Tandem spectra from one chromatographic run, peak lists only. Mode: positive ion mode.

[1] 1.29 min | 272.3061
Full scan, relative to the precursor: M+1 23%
m=42.0341;h=130  m=57.0743;h=645  m=58.0660;h=261  m=62.0616;h=261
m=71.0890;h=329  m=75.0299;h=999  m=85.1014;h=329  m=88.0764;h=199
m=104.0719;h=199  m=272.3065;h=453

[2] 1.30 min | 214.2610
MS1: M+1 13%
m=41.0387;h=500  m=43.0562;h=500  m=46.0682;h=500  m=55.0415;h=250
m=57.0701;h=999  m=58.0649;h=250  m=67.9326;h=250  m=71.0842;h=500
m=72.0842;h=750  m=81.0716;h=250

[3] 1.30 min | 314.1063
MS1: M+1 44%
m=57.0329;h=254  m=58.0639;h=381  m=70.0724;h=254  m=97.0310;h=763
m=136.0636;h=999  m=147.1203;h=254  m=178.0824;h=254  m=214.2601;h=381
m=243.1021;h=254  m=250.1779;h=254

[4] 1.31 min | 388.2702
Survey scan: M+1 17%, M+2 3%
m=45.0343;h=330  m=89.0604;h=999  m=111.0497;h=31  m=129.0579;h=109
m=133.0899;h=530  m=177.1179;h=121

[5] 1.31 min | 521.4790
m=86.1013;h=500  m=89.0644;h=500  m=120.0872;h=500  m=125.8341;h=250
m=133.0883;h=999  m=233.1678;h=500  m=261.1523;h=749  m=485.9818;h=500
m=518.7014;h=500  m=521.4833;h=999

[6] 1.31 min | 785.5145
m=184.0810;h=999  m=185.0834;h=203

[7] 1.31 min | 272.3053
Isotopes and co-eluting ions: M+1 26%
m=43.0552;h=253  m=44.0504;h=253  m=57.0701;h=505  m=62.0639;h=505
m=71.0878;h=505  m=75.0299;h=999  m=81.0729;h=253  m=85.1014;h=379
m=104.0705;h=253  m=117.0770;h=253

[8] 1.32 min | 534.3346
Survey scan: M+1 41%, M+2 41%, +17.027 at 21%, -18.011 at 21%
m=69.0351;h=666  m=87.0454;h=999  m=119.1526;h=333  m=175.1037;h=666
m=177.1216;h=666  m=195.0079;h=666  m=219.1278;h=666  m=233.8056;h=666
m=281.8530;h=666  m=472.7358;h=666

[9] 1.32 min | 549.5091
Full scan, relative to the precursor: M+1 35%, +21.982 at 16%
m=67.0574;h=47  m=83.0858;h=93  m=111.1193;h=93  m=121.1027;h=93
m=135.1210;h=93  m=211.2120;h=93  m=232.1838;h=93  m=457.3136;h=93
m=459.8747;h=93  m=549.5079;h=999

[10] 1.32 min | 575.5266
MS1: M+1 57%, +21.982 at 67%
m=55.0551;h=71  m=67.0563;h=71  m=69.0713;h=71  m=81.0703;h=106
m=121.1058;h=106  m=123.1200;h=141  m=219.2194;h=106  m=237.2240;h=141
m=386.2838;h=141  m=575.5283;h=999

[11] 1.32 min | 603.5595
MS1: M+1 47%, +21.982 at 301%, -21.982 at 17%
m=69.0690;h=999  m=81.0678;h=666  m=135.1193;h=666  m=147.8952;h=333
m=149.1335;h=333  m=265.2631;h=666  m=284.1392;h=666  m=454.7536;h=666
m=526.3148;h=666  m=575.5385;h=999

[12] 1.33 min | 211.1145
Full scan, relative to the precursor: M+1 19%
m=58.0650;h=68  m=68.0497;h=202  m=70.0666;h=999  m=86.0623;h=619
m=98.0638;h=539  m=114.0570;h=681  m=134.0646;h=172  m=152.0742;h=85
m=184.0926;h=36  m=194.0770;h=50

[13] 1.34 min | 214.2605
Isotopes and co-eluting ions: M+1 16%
m=41.0387;h=153  m=43.0553;h=214  m=46.0653;h=568  m=57.0712;h=466
m=71.0855;h=214  m=77.0421;h=61  m=95.0876;h=61  m=108.9773;h=61
m=133.9653;h=61  m=214.2623;h=999

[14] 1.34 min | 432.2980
m=45.0343;h=99  m=87.0481;h=74  m=89.0618;h=999  m=133.0900;h=506
m=177.1124;h=169  m=184.0792;h=45  m=221.1444;h=45  m=327.2177;h=45
m=415.2780;h=45

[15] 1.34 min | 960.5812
m=195.0355;h=112  m=298.1086;h=999  m=598.5872;h=112  m=639.1476;h=112
m=664.2061;h=112  m=713.1052;h=112  m=732.1605;h=112  m=809.3063;h=112
m=878.6834;h=112  m=943.6163;h=112

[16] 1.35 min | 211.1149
m=58.0661;h=50  m=68.0509;h=237  m=70.0678;h=999  m=86.0610;h=605
m=98.0638;h=956  m=114.0586;h=714  m=134.0614;h=107  m=152.0811;h=98
m=184.0869;h=50  m=194.0751;h=62

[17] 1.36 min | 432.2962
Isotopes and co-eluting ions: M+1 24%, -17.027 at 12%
m=45.0344;h=298  m=87.0455;h=119  m=89.0619;h=999  m=131.0744;h=56
m=133.0884;h=808  m=177.1181;h=232  m=184.0774;h=55  m=221.1445;h=42
m=415.2753;h=44

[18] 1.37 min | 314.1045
m=70.0655;h=136  m=97.0299;h=561  m=136.0672;h=999  m=141.1081;h=48
m=162.0865;h=36  m=164.0643;h=73  m=178.0772;h=68  m=252.1273;h=36
m=280.1363;h=36

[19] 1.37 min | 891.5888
m=98.1238;h=83  m=184.0795;h=999  m=185.0800;h=83  m=215.8702;h=83
m=282.8573;h=83  m=394.4425;h=83  m=435.2279;h=83  m=453.8949;h=83
m=465.8078;h=83  m=834.6343;h=125

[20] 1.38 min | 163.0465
m=45.0335;h=381  m=77.0385;h=82  m=80.0513;h=206  m=84.0818;h=187
m=103.0567;h=72  m=106.0673;h=298  m=117.0605;h=999  m=120.0844;h=264
m=130.0692;h=986  m=132.0853;h=442

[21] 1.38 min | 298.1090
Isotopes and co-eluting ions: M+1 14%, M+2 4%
m=61.0123;h=35  m=136.0655;h=999

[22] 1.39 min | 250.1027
m=43.0203;h=57  m=59.0491;h=57  m=93.0731;h=57  m=101.0648;h=115
m=119.0379;h=57  m=136.0655;h=999

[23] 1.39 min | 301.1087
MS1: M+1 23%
m=63.0098;h=86  m=77.0274;h=58  m=89.0620;h=86  m=90.0595;h=58
m=119.0486;h=58  m=136.0655;h=999  m=137.0690;h=614  m=138.0679;h=58
m=147.0286;h=58  m=150.0586;h=86

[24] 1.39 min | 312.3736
m=41.9768;h=67  m=45.0372;h=135  m=57.0702;h=67  m=60.0468;h=67
m=63.9695;h=67  m=73.0313;h=202  m=136.0704;h=135  m=150.0620;h=135
m=208.8032;h=135  m=312.3712;h=999

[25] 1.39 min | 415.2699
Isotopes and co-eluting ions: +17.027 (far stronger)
m=60.0730;h=500  m=67.0530;h=500  m=81.0743;h=500  m=89.0606;h=999
m=119.0870;h=500  m=175.1524;h=500  m=184.0795;h=749  m=186.7894;h=500
m=192.8555;h=500  m=312.3736;h=500

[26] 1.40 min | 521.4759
m=71.0868;h=219  m=85.0666;h=219  m=109.1066;h=328  m=120.0767;h=109
m=121.1030;h=109  m=159.0769;h=219  m=233.1748;h=219  m=261.1529;h=219
m=281.0568;h=219  m=521.4781;h=999

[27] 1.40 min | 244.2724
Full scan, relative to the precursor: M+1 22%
m=41.0406;h=100  m=43.0563;h=561  m=44.0486;h=251  m=55.0573;h=100
m=57.0713;h=999  m=62.0629;h=822  m=71.0868;h=251  m=74.0630;h=151
m=85.1016;h=330  m=130.0692;h=696

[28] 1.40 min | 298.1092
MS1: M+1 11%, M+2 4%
m=61.0123;h=40  m=136.0655;h=999

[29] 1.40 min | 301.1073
m=136.0655;h=999  m=137.0657;h=123

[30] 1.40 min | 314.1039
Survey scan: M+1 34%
m=57.0341;h=47  m=70.0667;h=70  m=95.0919;h=47  m=97.0299;h=539
m=103.0296;h=47  m=119.0379;h=47  m=136.0655;h=999  m=137.8764;h=47
m=141.1081;h=47  m=164.0643;h=130

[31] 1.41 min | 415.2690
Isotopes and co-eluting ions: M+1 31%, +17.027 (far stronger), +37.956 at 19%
m=55.0813;h=500  m=75.0970;h=500  m=80.0262;h=500  m=85.9425;h=500
m=89.0686;h=500  m=91.0290;h=500  m=93.0582;h=500  m=97.0326;h=500
m=119.0885;h=999  m=172.1191;h=999

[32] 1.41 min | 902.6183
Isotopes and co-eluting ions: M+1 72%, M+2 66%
m=184.0814;h=480  m=218.1309;h=160  m=219.0847;h=160  m=230.9547;h=160
m=236.1997;h=160  m=241.8466;h=160  m=603.5703;h=320  m=709.7663;h=320
m=847.6077;h=999  m=885.6053;h=320

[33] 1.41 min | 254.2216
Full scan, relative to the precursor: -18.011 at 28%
m=57.0703;h=999  m=67.0542;h=656  m=69.0459;h=656  m=87.0457;h=656
m=100.0783;h=656  m=109.1022;h=656  m=138.1043;h=656  m=146.0861;h=656
m=158.0859;h=656  m=194.1341;h=656

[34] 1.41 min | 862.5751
m=184.0777;h=999

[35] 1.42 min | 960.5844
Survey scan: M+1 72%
m=81.0529;h=35  m=136.0705;h=35  m=165.8966;h=35  m=184.0815;h=88
m=298.1043;h=427  m=309.9963;h=35  m=428.0455;h=35  m=534.1412;h=35
m=796.5567;h=53  m=862.6660;h=999

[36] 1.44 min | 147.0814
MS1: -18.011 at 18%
m=43.0185;h=180  m=44.0496;h=98  m=60.0457;h=405  m=64.9273;h=60
m=70.0302;h=343  m=85.0290;h=38  m=87.0574;h=43  m=88.0410;h=999
m=102.0576;h=124  m=113.0269;h=30

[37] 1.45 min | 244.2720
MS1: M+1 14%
m=41.0388;h=125  m=43.0554;h=329  m=44.0506;h=277  m=57.0714;h=999
m=62.0619;h=480  m=71.0868;h=598  m=74.0256;h=41  m=85.1017;h=248
m=130.0693;h=295  m=244.2701;h=232

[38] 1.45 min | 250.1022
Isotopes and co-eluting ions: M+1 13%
m=136.0657;h=999

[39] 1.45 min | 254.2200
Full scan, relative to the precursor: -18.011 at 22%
m=55.0573;h=181  m=57.0703;h=276  m=59.0502;h=276  m=69.0727;h=181
m=73.0278;h=181  m=86.0612;h=181  m=87.0496;h=181  m=89.0647;h=181
m=119.0380;h=276  m=136.0657;h=999

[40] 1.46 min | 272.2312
m=43.0545;h=691  m=57.0703;h=999  m=62.0596;h=775  m=67.0554;h=738
m=69.0704;h=840  m=75.0301;h=999  m=83.0874;h=541  m=85.1030;h=756
m=95.0879;h=868  m=109.1023;h=700

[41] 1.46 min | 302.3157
m=55.0553;h=381  m=60.0469;h=999  m=70.0668;h=381  m=71.0868;h=381
m=81.0731;h=509  m=83.0899;h=381  m=95.0865;h=381  m=136.0624;h=509
m=254.2946;h=799  m=284.3060;h=509

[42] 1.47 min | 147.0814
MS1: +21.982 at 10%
m=43.0185;h=231  m=44.0506;h=115  m=60.0447;h=393  m=64.9274;h=62
m=70.0303;h=338  m=85.0317;h=37  m=87.0575;h=47  m=88.0411;h=999
m=102.0578;h=157  m=113.0241;h=49

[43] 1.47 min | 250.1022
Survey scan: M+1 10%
m=136.0657;h=999

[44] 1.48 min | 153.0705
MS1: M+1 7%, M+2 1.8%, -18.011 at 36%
m=44.0151;h=42  m=65.0396;h=115  m=80.0514;h=452  m=90.0356;h=36
m=92.0524;h=58  m=107.0642;h=999  m=135.0610;h=132

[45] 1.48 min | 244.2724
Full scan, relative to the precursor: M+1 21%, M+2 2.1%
m=41.0397;h=196  m=43.0545;h=628  m=44.0496;h=422  m=57.0714;h=999
m=62.0619;h=645  m=71.0869;h=798  m=85.1030;h=315  m=107.0642;h=213
m=130.0678;h=435  m=244.2724;h=213

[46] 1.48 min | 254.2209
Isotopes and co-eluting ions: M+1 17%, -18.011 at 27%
m=44.0515;h=500  m=45.0345;h=500  m=55.0532;h=500  m=57.0703;h=761
m=59.0513;h=761  m=67.0577;h=500  m=69.0728;h=500  m=87.0457;h=999
m=121.1047;h=999  m=217.9071;h=761

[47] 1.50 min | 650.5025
m=184.0777;h=999  m=650.5081;h=237

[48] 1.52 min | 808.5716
m=184.0796;h=999

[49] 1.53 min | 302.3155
m=60.0458;h=999  m=67.0530;h=400  m=69.0727;h=400  m=70.0656;h=400
m=75.0460;h=400  m=95.0892;h=599  m=136.0624;h=599  m=254.2945;h=599
m=266.2927;h=599  m=284.3012;h=799

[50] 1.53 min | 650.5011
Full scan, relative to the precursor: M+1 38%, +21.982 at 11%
m=86.0990;h=45  m=89.0607;h=45  m=104.1095;h=30  m=133.0887;h=45
m=177.1091;h=30  m=184.0777;h=999  m=214.2402;h=30  m=312.9156;h=30
m=509.4845;h=30  m=650.4939;h=414

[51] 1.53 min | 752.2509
m=184.0777;h=999  m=611.5311;h=114  m=693.4845;h=96

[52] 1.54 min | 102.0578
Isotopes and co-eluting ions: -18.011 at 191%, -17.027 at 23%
m=41.0388;h=252  m=42.0342;h=227  m=43.0185;h=999  m=44.0142;h=30
m=56.0503;h=57  m=57.0331;h=81  m=58.0673;h=41  m=60.0458;h=622
m=85.0291;h=69

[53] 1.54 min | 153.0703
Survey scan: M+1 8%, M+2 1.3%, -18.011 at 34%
m=44.0132;h=44  m=65.0395;h=97  m=80.0501;h=381  m=92.0510;h=56
m=107.0626;h=999  m=108.0465;h=34  m=135.0577;h=111

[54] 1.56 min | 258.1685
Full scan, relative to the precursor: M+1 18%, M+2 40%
m=70.0668;h=999  m=144.0854;h=523

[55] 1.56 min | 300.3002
m=61.0113;h=35  m=63.0077;h=39  m=77.0226;h=37  m=95.0893;h=31
m=136.0657;h=999  m=137.0676;h=75  m=138.0714;h=32  m=264.2786;h=45
m=282.2908;h=61

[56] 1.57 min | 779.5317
m=184.0798;h=999  m=185.0803;h=115

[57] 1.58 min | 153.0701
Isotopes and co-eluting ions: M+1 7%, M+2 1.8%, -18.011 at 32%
m=44.0142;h=38  m=65.0396;h=105  m=80.0514;h=391  m=92.0510;h=55
m=107.0627;h=999  m=108.0465;h=37  m=135.0594;h=118

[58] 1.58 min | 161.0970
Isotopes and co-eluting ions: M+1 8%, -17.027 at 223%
m=41.0397;h=50  m=56.0504;h=117  m=84.0458;h=999

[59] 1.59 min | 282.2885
m=41.0406;h=189  m=56.0514;h=283  m=59.0503;h=378  m=84.0471;h=999
m=134.0975;h=283  m=136.0624;h=472  m=149.1031;h=283  m=151.0313;h=283
m=223.9880;h=378  m=264.2740;h=283

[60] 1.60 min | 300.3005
m=63.0076;h=57  m=67.0565;h=44  m=136.0657;h=999  m=137.0692;h=97
m=138.0714;h=34  m=252.2839;h=47  m=282.2860;h=70

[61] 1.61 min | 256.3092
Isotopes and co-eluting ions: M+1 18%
m=43.0535;h=27  m=45.0335;h=42  m=57.0724;h=27  m=60.0817;h=334
m=70.9495;h=27  m=71.0857;h=42  m=89.0594;h=42  m=109.8463;h=27
m=121.0675;h=27  m=256.3066;h=999

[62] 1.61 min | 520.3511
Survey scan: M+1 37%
m=45.0354;h=158  m=87.0444;h=95  m=89.0607;h=999  m=99.0491;h=47
m=133.0919;h=717  m=177.1185;h=488  m=221.1491;h=72  m=256.3088;h=72
m=265.1839;h=95  m=503.3334;h=160

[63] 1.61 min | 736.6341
m=184.0816;h=90  m=185.0802;h=33  m=311.2696;h=54  m=595.4947;h=999

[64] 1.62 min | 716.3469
m=184.0778;h=922  m=575.5336;h=999

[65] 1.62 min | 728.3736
m=184.0778;h=999

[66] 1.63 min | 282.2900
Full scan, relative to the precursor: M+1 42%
m=43.0166;h=96  m=44.9665;h=96  m=50.9982;h=96  m=55.0552;h=145
m=59.0502;h=241  m=60.0446;h=96  m=83.0873;h=193  m=136.0622;h=999
m=151.0363;h=145  m=264.2735;h=145

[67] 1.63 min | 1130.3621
m=91.0745;h=121  m=230.8158;h=121  m=236.7918;h=121  m=249.8940;h=121
m=303.2899;h=121  m=323.6762;h=121  m=332.0942;h=121  m=355.1227;h=121
m=355.4193;h=121  m=1130.3679;h=999

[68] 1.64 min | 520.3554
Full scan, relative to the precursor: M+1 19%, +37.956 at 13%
m=45.0344;h=157  m=89.0633;h=999  m=131.0745;h=61  m=133.0901;h=965
m=175.1003;h=79  m=177.1164;h=441  m=221.1467;h=110  m=265.1813;h=61
m=503.3202;h=182  m=520.3521;h=61

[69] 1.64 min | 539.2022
m=147.0729;h=505  m=148.0733;h=638  m=149.0668;h=385  m=281.0637;h=686
m=282.0683;h=746  m=283.0582;h=999  m=284.0616;h=855  m=311.2419;h=505
m=418.0583;h=638  m=506.1365;h=505

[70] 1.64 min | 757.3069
m=184.0795;h=999  m=185.0818;h=121

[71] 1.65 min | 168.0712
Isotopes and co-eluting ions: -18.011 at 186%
m=53.0404;h=75  m=65.0393;h=73  m=67.0551;h=414  m=77.0408;h=67
m=79.0571;h=41  m=93.0606;h=37  m=94.0666;h=999  m=106.0671;h=179
m=122.0634;h=587  m=150.0600;h=909

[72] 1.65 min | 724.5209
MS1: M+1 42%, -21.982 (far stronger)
m=67.0551;h=70  m=94.0693;h=117  m=122.0650;h=94  m=150.0582;h=220
m=184.0829;h=508  m=541.4596;h=70  m=583.4922;h=688  m=664.4880;h=70
m=665.4339;h=134  m=724.5211;h=999

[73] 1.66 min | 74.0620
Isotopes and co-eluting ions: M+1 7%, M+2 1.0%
m=41.0252;h=72  m=42.0113;h=185  m=43.0193;h=265  m=44.0523;h=198
m=45.0333;h=373  m=53.0149;h=96  m=53.9997;h=72  m=56.0512;h=999
m=57.0340;h=844  m=59.0371;h=96

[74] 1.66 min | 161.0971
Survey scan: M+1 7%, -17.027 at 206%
m=41.0387;h=62  m=56.0502;h=126  m=84.0455;h=999

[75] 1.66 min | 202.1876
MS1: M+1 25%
m=44.0523;h=57  m=56.0512;h=94  m=57.0722;h=75  m=62.0616;h=146
m=84.0455;h=298  m=85.0651;h=216  m=102.0943;h=999  m=123.1184;h=140
m=138.0610;h=75  m=202.1909;h=75

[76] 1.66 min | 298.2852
m=61.0110;h=32  m=136.0652;h=999

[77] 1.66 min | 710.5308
m=61.0121;h=35  m=119.0376;h=35  m=136.0685;h=999  m=185.0796;h=35
m=285.2465;h=58  m=298.3583;h=46  m=569.4756;h=403

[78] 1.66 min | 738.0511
m=311.2685;h=58  m=596.4808;h=56  m=597.5109;h=999

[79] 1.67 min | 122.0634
m=42.0332;h=170  m=53.0385;h=170  m=56.0492;h=618  m=57.0341;h=248
m=68.0498;h=315  m=77.0397;h=545  m=79.0535;h=248  m=95.0630;h=793
m=106.0672;h=212  m=107.0770;h=999

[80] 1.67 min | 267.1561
m=81.0464;h=476  m=98.9845;h=165  m=122.0760;h=999  m=123.0812;h=219
m=124.0889;h=110  m=139.1035;h=207  m=167.0968;h=284  m=209.1464;h=275
m=237.1421;h=207  m=239.1591;h=264

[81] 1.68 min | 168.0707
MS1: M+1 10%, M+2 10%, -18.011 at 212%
m=53.0385;h=78  m=65.0406;h=63  m=67.0552;h=393  m=77.0397;h=68
m=79.0547;h=52  m=93.0581;h=45  m=94.0667;h=999  m=106.0672;h=185
m=122.0636;h=521  m=150.0585;h=921

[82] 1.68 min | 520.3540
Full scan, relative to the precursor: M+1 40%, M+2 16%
m=45.0344;h=185  m=87.0455;h=66  m=89.0632;h=813  m=94.0654;h=62
m=122.0621;h=62  m=133.0885;h=999  m=150.0619;h=135  m=177.1200;h=335
m=221.1424;h=62  m=503.3167;h=173

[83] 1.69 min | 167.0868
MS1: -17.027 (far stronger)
m=42.0342;h=128  m=53.0416;h=128  m=67.0576;h=281  m=80.0513;h=160
m=93.0650;h=128  m=94.0668;h=999  m=95.0522;h=128  m=122.0653;h=868
m=149.0755;h=247  m=150.0604;h=496

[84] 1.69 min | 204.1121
m=55.0563;h=264  m=58.9962;h=441  m=73.0133;h=264  m=81.0718;h=264
m=86.9932;h=441  m=100.1134;h=353  m=130.0692;h=264  m=131.0761;h=441
m=132.0465;h=353  m=133.0529;h=999

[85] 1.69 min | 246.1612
m=55.0563;h=391  m=58.9951;h=999  m=67.0565;h=437  m=69.0704;h=860
m=76.0218;h=402  m=81.0718;h=730  m=83.0886;h=536  m=86.9893;h=698
m=142.1635;h=984  m=200.1503;h=304

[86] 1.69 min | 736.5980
m=184.0796;h=261  m=185.0820;h=109  m=186.0871;h=76  m=311.2719;h=98
m=595.5011;h=999  m=736.5948;h=316

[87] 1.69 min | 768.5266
m=86.1002;h=85  m=184.0777;h=999  m=361.2830;h=85  m=585.4542;h=68
m=595.5011;h=318  m=625.5359;h=51  m=626.5627;h=51  m=627.5621;h=448
m=709.4445;h=321  m=736.5948;h=143

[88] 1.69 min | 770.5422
m=184.0796;h=999  m=627.5692;h=30  m=629.5776;h=56  m=711.4636;h=174
m=768.5775;h=86

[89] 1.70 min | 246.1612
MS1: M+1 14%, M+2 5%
m=55.0563;h=526  m=58.9962;h=747  m=67.0542;h=249  m=69.0692;h=814
m=76.0218;h=371  m=81.0731;h=999  m=87.0286;h=648  m=101.0465;h=275
m=142.1635;h=879  m=200.1563;h=460

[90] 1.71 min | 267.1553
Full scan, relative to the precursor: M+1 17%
m=81.0465;h=553  m=101.0620;h=421  m=122.0746;h=999  m=123.0829;h=471
m=124.0890;h=463  m=139.1003;h=197  m=167.1025;h=314  m=209.1426;h=421
m=237.1424;h=334  m=239.1659;h=184

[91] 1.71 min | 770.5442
m=86.1002;h=54  m=184.0796;h=999  m=711.4673;h=151

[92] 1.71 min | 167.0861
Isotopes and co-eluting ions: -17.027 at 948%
m=53.0406;h=75  m=65.0395;h=125  m=67.0553;h=438  m=68.0522;h=75
m=80.0513;h=151  m=94.0682;h=899  m=121.0829;h=125  m=122.0622;h=999
m=149.0738;h=382  m=150.0586;h=632

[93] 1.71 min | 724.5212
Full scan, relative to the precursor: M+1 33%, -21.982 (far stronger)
m=184.0815;h=390  m=718.5698;h=999  m=724.5269;h=54

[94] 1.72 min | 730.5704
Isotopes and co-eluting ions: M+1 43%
m=184.0815;h=999  m=730.5693;h=807

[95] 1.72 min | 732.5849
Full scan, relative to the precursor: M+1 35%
m=184.0815;h=999  m=730.5693;h=38  m=732.5877;h=857

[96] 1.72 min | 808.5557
m=184.0796;h=548  m=732.5877;h=999

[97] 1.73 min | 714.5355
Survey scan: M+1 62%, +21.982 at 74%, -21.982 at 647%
m=184.0777;h=161  m=573.5089;h=999  m=655.4459;h=39  m=714.5409;h=208

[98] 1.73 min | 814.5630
m=58.0533;h=52  m=86.0989;h=52  m=184.0777;h=999  m=573.5089;h=453
m=714.5409;h=78  m=734.5977;h=78  m=755.5539;h=78  m=757.5679;h=78
m=759.6116;h=78  m=796.5844;h=78

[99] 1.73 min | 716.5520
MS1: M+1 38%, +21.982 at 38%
m=184.0796;h=774  m=575.5266;h=999  m=716.5521;h=451

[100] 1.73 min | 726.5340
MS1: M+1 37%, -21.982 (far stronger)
m=86.1029;h=29  m=146.9844;h=47  m=184.0777;h=165  m=521.4784;h=26
m=543.4644;h=84  m=575.5367;h=150  m=585.5087;h=16  m=667.4530;h=223
m=716.5559;h=59  m=726.5409;h=999

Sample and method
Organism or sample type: Homo sapiens
Acquired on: ABI Sciex 6600 TripleTOF
Run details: strain: MCF-7; material: breast cancer cells; genotype: wild type; chromatography: Reversed phase; ACQUITY UPLC BEH Amide (100 x 2.1mm,1.7um)
Project: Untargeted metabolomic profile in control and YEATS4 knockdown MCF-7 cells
